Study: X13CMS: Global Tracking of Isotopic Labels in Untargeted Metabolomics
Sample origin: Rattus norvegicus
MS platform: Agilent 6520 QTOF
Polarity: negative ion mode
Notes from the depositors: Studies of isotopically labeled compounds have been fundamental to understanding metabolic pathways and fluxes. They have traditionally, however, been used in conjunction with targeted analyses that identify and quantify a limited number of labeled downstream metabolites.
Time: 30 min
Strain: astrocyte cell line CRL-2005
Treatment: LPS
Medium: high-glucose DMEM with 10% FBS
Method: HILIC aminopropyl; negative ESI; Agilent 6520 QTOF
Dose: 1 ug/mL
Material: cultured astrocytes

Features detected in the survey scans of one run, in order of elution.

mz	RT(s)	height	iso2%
259.071	599	5.9e3	-
391.132	599	5.0e3	-
167.060	600	4.2e3	-
204.063	601	8.0e3	-
368.115	601	2.6e3	-
476.174	603	6.8e3	-
578.182	603	4.0e3	-
457.096	603	2.6e3	-
390.150	604	8.5e3	-
248.068	604	3.6e3	-
490.187	604	2.6e3	-
103.004	608	4.2e3	-
114.027	608	2.6e3	-
190.049	608	2.5e3	-
75.009	609	3.5e3	-
268.056	611	3.7e3	-
334.109	611	2.9e3	-
283.068	611	2.4e3	-
319.103	612	3.1e3	-
115.074	613	4.4e3	-
347.130	613	3.2e3	-
362.105	613	3.1e3	-
343.144	616	2.4e3	-
73.030	619	2.6e3	-
298.137	621	5.5e3	-
522.161	623	3.0e3	-
387.134	623	2.5e3	-
337.110	623	2.3e3	-
459.152	624	2.3e3	-
313.121	625	3.3e3	-
317.135	627	3.0e3	-
417.105	627	3.0e3	-
173.018	629	3.0e3	-
391.139	629	2.4e3	-
210.074	630	3.8e3	-
288.098	631	2.5e3	-
157.113	632	2.8e3	-
311.098	633	3.4e3	-
301.108	634	2.5e3	-
232.045	637	2.3e3	-
